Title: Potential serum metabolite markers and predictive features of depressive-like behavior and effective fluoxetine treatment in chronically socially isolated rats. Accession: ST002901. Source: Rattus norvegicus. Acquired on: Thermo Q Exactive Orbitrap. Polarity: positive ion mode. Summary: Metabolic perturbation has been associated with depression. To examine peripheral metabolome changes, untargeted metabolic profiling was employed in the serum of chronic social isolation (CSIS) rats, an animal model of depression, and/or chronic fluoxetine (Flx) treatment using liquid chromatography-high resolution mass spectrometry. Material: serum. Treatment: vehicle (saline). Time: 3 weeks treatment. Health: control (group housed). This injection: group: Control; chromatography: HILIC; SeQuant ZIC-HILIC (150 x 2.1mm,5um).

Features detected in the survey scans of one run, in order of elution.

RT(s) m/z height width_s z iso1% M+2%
1128 190.979 3.6e4 57 - - -
1128 167.089 1.8e4 84 - - -
1138 83.069 6.3e4 17 - - -
1141 90.055 8.9e5 64 - - -
1141 141.113 2.6e5 20 - - -
1141 252.126 6.4e4 14 - - -
1141 107.967 4.7e4 100 - - -
1141 198.004 2.9e4 67 - - -
1141 270.977 2.4e4 138 - - -
1141 269.210 2.1e4 484 - - -
1141 108.057 1.9e4 171 - - -
1141 189.080 1.8e4 184 - - -
1145 64.016 7.3e5 101 - - -
1145 114.091 3.0e5 154 - - -
1145 125.107 1.1e5 588 - - -
1145 393.297 6.4e4 131 - - -
1145 317.217 4.9e4 17 - - -
1145 216.922 4.0e4 111 - - -
1145 83.080 4.0e4 57 - - -
1145 143.154 3.3e4 20 - - -
1145 156.042 2.8e4 111 - - -
1145 196.118 2.4e4 97 - - -
1145 182.138 2.0e4 168 - - -
1145 153.102 2.0e4 104 - - -
1145 122.547 1.9e4 40 - - -
1148 84.057 4.0e5 57 - - -
1148 874.697 3.6e5 20 1 11 -
1148 70.065 1.6e5 57 - - -
1148 879.942 4.0e4 20 - - -
1148 213.983 2.4e4 131 - - -
1151 132.102 9.1e5 40 - - -
1151 146.165 8.0e5 101 1 8 -
1151 171.149 5.9e5 547 1 10 -
1151 874.447 3.9e5 27 2 67 -
1151 168.123 1.8e5 534 - - -
1151 874.196 1.6e5 24 1 87 -
1151 228.232 6.1e4 548 - - -
1151 391.283 5.8e4 407 1 26 -
1151 275.171 5.2e4 20 - - -
1151 250.177 4.5e4 131 - - -
1151 209.946 3.8e4 54 - - -
1151 879.690 3.4e4 24 2 149 -
1151 83.040 3.1e4 50 - - -
1151 200.996 2.5e4 87 - - -
1151 174.160 2.3e4 17 - - -
1151 155.081 2.3e4 245 - - -
1151 222.085 2.1e4 37 - - -
1151 223.106 1.9e4 118 - - -
1151 189.046 1.8e4 24 - - -
1155 88.076 1.4e6 84 - - -
1155 104.107 9.9e5 147 - - -
1155 169.108 6.3e4 13 - - -
1155 77.070 4.2e4 551 - - -
1155 413.265 3.0e4 107 - - -
1155 100.079 3.0e4 64 - - -
1155 238.111 2.8e4 235 - - -
1155 164.107 2.6e4 319 - - -
1155 152.107 2.4e4 131 - - -
1155 582.292 2.4e4 138 - - -
1155 82.945 2.2e4 117 - - -
1158 74.098 4.8e4 20 - - -
1161 222.068 2.7e4 201 - - -
1161 101.061 2.5e4 187 - - -
1161 132.987 2.4e4 134 - - -
1161 98.096 2.2e4 322 - - -
1161 236.164 1.9e4 80 - - -
1165 114.091 3.3e5 17 - - -
1165 152.070 6.1e4 272 - - -
1165 232.140 5.2e4 13 - - -
1165 140.070 2.3e4 251 - - -
1165 121.974 2.1e4 131 - - -
1165 394.300 2.1e4 97 - - -
1165 167.045 2.0e4 241 - - -
1165 520.507 1.9e4 27 - - -
1168 252.126 3.8e4 17 - - -
1168 105.070 2.1e4 360 - - -
1171 146.165 8.0e5 124 - - -
1171 123.055 7.6e5 298 - - -
1171 135.003 1.0e5 151 - - -
1171 180.102 2.5e4 191 - - -
1171 74.094 2.1e4 20 - - -
1171 242.102 1.8e4 23 - - -
1175 88.076 1.4e6 30 - - -
1175 96.044 2.5e5 558 - - -
1175 124.039 2.4e5 244 - - -
1175 61.029 2.1e5 30 - - -
1175 138.091 5.7e4 753 - - -
1175 124.076 5.7e4 543 - - -
1175 131.129 4.6e4 13 - - -
1175 137.071 3.6e4 349 - - -
1175 299.182 3.0e4 124 - - -
1175 151.086 2.4e4 319 - - -
1175 174.082 2.4e4 178 - - -
1178 84.081 1.0e6 50 - - -
1178 130.159 8.7e5 184 - - -
1178 125.015 2.0e5 333 1 8 -
1178 89.059 2.4e4 225 - - -
1181 90.091 7.2e5 741 - - -
1181 113.084 5.7e5 17 - - -
1181 84.057 4.8e5 27 - - -
1181 83.058 4.2e5 27 - - -
1181 285.087 3.4e5 17 - - -
1181 215.035 2.8e5 24 - - -
1181 136.087 2.8e5 17 - - -
1181 102.055 2.8e5 77 1 7 -
1181 287.086 1.5e5 13 - - -
1181 69.045 1.5e5 711 - - -
1181 217.033 1.4e5 24 - - -
1181 134.069 9.5e4 17 - - -
1181 83.052 5.9e4 54 - - -
1181 68.050 5.6e4 20 - - -
1181 174.008 4.8e4 17 - - -
1181 96.057 4.2e4 20 - - -
1181 82.052 4.1e4 27 - - -
1181 75.057 2.2e4 23 - - -
1181 92.110 2.1e4 97 - - -
1181 632.815 1.9e4 27 - - -
1181 161.128 1.9e4 20 - - -
1185 90.055 7.1e5 138 - - -
1185 112.083 3.5e5 17 - - -
1185 112.093 6.6e4 17 - - -
1185 112.094 5.8e4 13 - - -
1185 112.081 5.3e4 20 - - -
1188 188.175 9.4e5 17 1 10 -
1191 60.045 2.9e5 91 - - -
1191 102.055 2.6e5 50 - - -
1191 61.029 2.1e5 24 - - -
1191 141.066 2.9e4 275 - - -
1191 119.060 2.0e4 295 - - -
1195 101.079 2.3e5 148 - - -
1195 103.123 1.6e5 14 - - -
1195 195.087 2.4e4 111 - - -
1195 133.086 2.2e4 336 - - -
1195 174.112 2.0e4 393 - - -
1198 159.149 1.8e5 17 - - -
1198 288.921 2.5e4 107 - - -
1198 87.100 1.9e4 151 - - -
1202 167.005 4.9e4 17 - - -
1202 100.079 2.7e4 54 - - -
1205 70.065 1.3e5 104 - - -
1205 101.061 2.3e4 60 - - -
1205 234.950 1.9e4 50 - - -
1208 139.018 1.4e6 33 1 4 -
1208 84.081 9.9e5 34 - - -
1208 144.982 8.9e5 91 - - -
1208 125.986 6.6e5 37 1 3 -
1208 61.040 5.4e5 225 - - -
1208 74.060 4.3e5 168 - - -
1208 114.091 3.3e5 107 - - -
1208 141.113 2.4e5 33 - - -
1208 129.138 2.2e5 64 1 8 -
1208 75.100 1.9e5 483 - - -
1208 171.005 1.8e5 27 1 7 -
1208 227.033 1.6e5 30 - - -
1208 97.991 1.5e5 37 - - -
1208 296.970 1.5e5 23 - - -
1208 174.160 1.0e5 23 - - -
1208 213.018 9.6e4 27 - - -
1208 186.018 8.4e4 40 - - -
1208 255.943 6.7e4 23 - - -
1208 168.010 6.3e4 27 - - -
1208 371.315 5.8e4 437 - - -
1208 225.029 4.8e4 33 - - -
1208 143.997 4.6e4 30 - - -
1208 310.986 4.2e4 23 - - -
1208 323.931 3.8e4 23 - - -
1208 212.032 3.5e4 27 - - -
1208 157.133 3.3e4 23 - - -
1208 299.970 3.0e4 27 - - -
1208 102.535 2.9e4 33 - - -
1208 72.044 2.8e4 248 - - -
1208 241.049 2.8e4 37 - - -
1208 326.930 2.7e4 33 - - -
1208 238.111 2.6e4 101 - - -
1208 178.086 2.5e4 373 - - -
1208 269.959 2.4e4 20 - - -
1208 209.036 2.2e4 27 - - -
1208 81.520 2.1e4 37 - - -
1208 154.005 2.1e4 33 - - -
1208 198.010 1.9e4 37 - - -
1212 132.102 6.1e5 47 - - -
1212 122.547 2.6e5 37 - - -
1212 222.055 2.3e5 30 - - -
1212 180.044 2.0e5 27 1 7 -
1212 140.001 1.7e5 30 - - -
1212 193.973 1.6e5 47 - - -
1212 185.023 8.4e4 27 - - -
1212 186.007 8.0e4 33 - - -
1212 112.112 6.3e4 218 - - -
1212 84.959 6.3e4 27 - - -
1212 199.180 6.2e4 739 - - -
1212 167.020 5.7e4 30 - - -
1212 167.006 5.7e4 30 - - -
1212 189.073 5.5e4 90 - - -
1212 220.934 5.2e4 64 - - -
1212 158.154 5.2e4 33 - - -
1212 167.019 5.0e4 30 - - -
1212 142.097 4.4e4 13 - - -
1212 340.996 3.7e4 30 - - -
1212 184.003 3.2e4 33 - - -
1212 125.981 3.1e4 33 - - -
1212 202.122 3.1e4 30 - - -
1212 200.023 3.1e4 33 - - -
1212 143.011 2.8e4 33 - - -
1212 175.002 2.5e4 23 - - -
1212 75.055 2.5e4 595 - - -
1212 227.045 2.0e4 30 - - -
1212 98.975 1.9e4 30 - - -
1212 200.034 1.8e4 27 - - -
1215 102.034 2.5e5 27 - - -
1215 312.942 4.0e4 37 - - -
1215 123.049 2.7e4 33 - - -
1215 188.128 2.3e4 403 - - -
1225 103.123 2.4e5 20 - - -
1225 252.126 1.9e4 17 - - -
1235 362.925 2.6e4 232 - - -
1235 81.047 2.5e4 63 - - -
1235 204.123 1.8e4 242 - - -
1238 332.947 1.9e4 114 - - -
1242 104.107 9.2e5 30 - - -
1242 64.016 6.9e5 24 - - -
1242 84.057 3.8e5 37 - - -
1242 130.086 3.3e5 17 - - -
1242 102.055 2.5e5 27 - - -
1242 61.029 2.0e5 91 - - -
1242 126.055 3.6e4 342 - - -
1242 126.128 3.5e4 400 - - -
1242 123.091 2.8e4 53 - - -
1242 74.094 2.5e4 57 - - -
1242 106.086 2.1e4 256 - - -
1245 274.139 1.1e5 24 - - -
1245 264.960 2.1e4 101 - - -
1248 76.039 1.1e5 232 - - -
1252 101.061 1.8e4 34 - - -
1258 64.016 7.3e5 23 - - -
1258 132.102 5.4e5 27 - - -
1258 141.113 2.4e5 47 - - -
1258 83.052 5.0e4 20 - - -
1258 156.102 2.2e4 396 - - -
1262 83.080 3.7e4 47 - - -
1262 250.177 3.4e4 94 - - -
1262 218.161 3.3e4 13 - - -
1262 277.200 2.5e4 37 - - -
1268 874.946 1.9e4 27 - - -
1275 104.107 1.2e6 27 - - -
1275 114.066 3.1e5 195 - - -
1275 102.055 2.8e5 51 - - -
1275 160.181 1.6e5 376 - - -
1275 170.117 2.4e4 188 - - -
1275 77.091 1.9e4 114 - - -
1275 430.913 1.9e4 101 - - -
1282 72.081 1.2e6 10 1 11 -
1282 89.107 9.8e5 10 1 9 -
1285 84.057 3.2e5 20 - - -
1289 64.016 5.8e5 17 - - -
1289 355.154 7.9e4 34 - - -
1292 60.056 2.1e5 20 - - -
1292 101.061 1.9e4 20 - - -
1299 104.107 1.5e6 30 - - -
1299 90.977 2.7e5 447 - - -
1299 83.053 6.4e4 27 - - -
1299 180.066 1.9e4 17 - - -
1302 89.071 8.9e4 723 - - -
1306 153.091 1.9e4 246 - - -
1309 84.057 3.8e5 24 - - -
1309 141.113 2.7e5 24 - - -
1309 82.048 1.9e5 61 - - -
1309 70.065 9.8e4 286 - - -
1309 362.180 2.0e4 182 - - -
1309 166.122 1.8e4 390 - - -
1312 132.102 5.4e5 84 - - -
1312 114.091 3.1e5 57 - - -
1312 124.039 2.5e5 323 - - -
1312 222.085 2.1e4 303 - - -
1312 256.263 1.9e4 195 - - -
1319 153.033 2.1e4 118 - - -
1323 141.113 2.5e5 30 - - -
1323 140.068 4.9e4 71 - - -
1323 294.938 2.6e4 47 - - -
1323 150.091 2.5e4 514 - - -
1323 146.117 1.9e4 74 - - -
1326 189.171 2.7e4 13 - - -
1326 74.099 2.5e4 64 - - -
1329 174.135 3.5e5 20 1 7 -
1329 102.055 2.6e5 148 - - -
1329 83.080 3.3e4 71 - - -
1329 123.091 2.0e4 37 - - -
1329 134.081 1.8e4 319 - - -
1332 88.076 1.5e6 91 - - -
1332 84.057 4.1e5 24 - - -
1332 83.058 3.5e5 47 - - -
1332 171.138 6.1e4 659 - - -
1332 157.108 2.8e4 13 - - -
1332 304.175 2.5e4 521 - - -
1332 134.071 2.2e4 209 - - -
1332 152.082 1.8e4 98 - - -
1332 154.050 1.8e4 135 - - -
1339 101.061 2.2e4 50 - - -
1343 320.217 8.0e4 23 - - -
1346 104.107 1.2e6 30 - - -
1346 200.996 3.0e4 259 - - -
1346 74.024 1.8e4 283 - - -
1349 88.076 1.5e6 71 - - -
1349 61.040 5.3e5 246 - - -
1349 130.086 3.5e5 310 - - -
1349 151.096 2.7e5 607 - - -
1349 141.113 2.7e5 30 - - -
1349 82.048 1.9e5 23 - - -
1349 212.149 8.1e4 608 - - -
1349 83.053 7.1e4 17 - - -
1349 250.177 5.6e4 347 - - -
1349 83.040 3.8e4 54 - - -
1349 195.005 3.0e4 128 - - -
1349 148.935 2.0e4 185 - - -
1349 193.143 1.9e4 447 - - -
1353 84.081 9.9e5 225 - - -
1353 132.102 4.9e5 20 - - -
1353 114.091 3.4e5 47 - - -
1353 158.964 1.3e5 406 - - -
1353 124.058 5.5e4 524 - - -
1353 232.112 5.4e4 326 - - -
1353 168.065 2.4e4 60 - - -
1353 172.058 2.0e4 289 - - -
1353 126.018 1.8e4 158 - - -
1353 103.058 1.8e4 182 - - -
1369 64.016 8.4e5 84 - - -
1369 105.042 8.3e5 27 - - -
1373 90.055 4.3e5 64 - - -
1373 84.057 4.1e5 50 - - -
1373 74.060 4.1e5 54 - - -
1373 82.048 1.9e5 27 - - -
1373 72.081 1.8e5 30 - - -
1373 226.951 1.3e5 161 - - -
1373 251.159 5.1e4 37 - - -
1373 138.055 4.7e4 199 - - -
1373 132.003 4.5e4 50 - - -
1373 242.925 3.2e4 20 - - -
1373 276.195 2.5e4 77 - - -
1373 132.987 2.5e4 104 - - -
1373 105.102 1.9e4 17 - - -
1376 166.107 1.9e4 413 - - -
1380 83.080 3.5e4 37 - - -
1390 114.091 3.0e5 20 - - -
1393 75.092 2.7e5 24 - - -
1393 83.069 5.9e4 17 - - -
1393 236.164 2.2e4 306 - - -
1393 134.060 1.9e4 333 - - -
1396 388.341 3.3e4 158 - - -
1400 196.126 3.0e4 293 - - -
1400 167.106 1.9e4 121 - - -
1400 759.569 1.8e4 98 - - -
1400 184.144 1.8e4 357 - - -
1403 77.091 1.9e4 246 - - -
1406 114.091 3.6e5 40 - - -
1406 393.297 8.1e4 209 1 25 -
1406 225.196 2.2e4 384 - - -
1406 210.133 2.0e4 474 - - -
1406 300.201 1.9e4 249 - - -
1410 111.092 4.2e4 337 - - -
1410 133.063 1.9e4 108 - - -
1413 125.042 1.8e4 131 - - -
1417 64.016 7.8e5 71 - - -
1417 83.058 3.7e5 54 - - -
1417 97.039 7.6e4 770 - - -
1417 199.001 6.4e4 501 - - -
1417 183.010 2.8e4 50 - - -
1417 151.080 2.0e4 148 - - -
1420 83.059 8.4e5 23 - - -
1420 114.055 1.3e5 30 - - -
1420 115.094 2.6e4 252 - - -
1423 100.080 3.2e4 30 - - -
1423 83.072 1.8e4 33 - - -
1427 135.003 1.0e5 350 - - -
1427 101.073 3.2e4 30 - - -
1427 270.977 3.0e4 91 - - -
1427 123.091 2.0e4 33 - - -
1430 104.107 1.3e6 23 - - -
1430 173.078 3.4e5 504 - - -
1430 141.113 2.5e5 60 - - -
1430 128.107 1.1e5 74 - - -
1430 100.079 5.1e4 37 - - -
1430 126.091 3.3e4 77 - - -
1430 226.164 3.1e4 290 - - -
1433 144.982 1.1e6 225 - - -
1433 122.079 6.5e4 624 - - -
1433 134.063 4.8e4 501 - - -
1437 118.086 1.0e6 111 - - -
1437 130.159 9.1e5 172 1 9 -
1437 123.055 7.4e5 215 - - -
1437 116.070 4.4e5 24 - - -
1437 90.055 3.7e5 44 - - -
1437 195.122 3.2e5 763 - - -
1437 194.117 2.4e5 873 - - -
1437 72.081 1.9e5 54 - - -
1437 158.096 1.1e5 584 - - -
1437 189.073 4.3e4 192 - - -
1437 230.211 3.9e4 222 - - -
1437 215.125 3.6e4 74 - - -
1437 213.159 3.3e4 192 - - -
1437 227.083 3.2e4 91 - - -
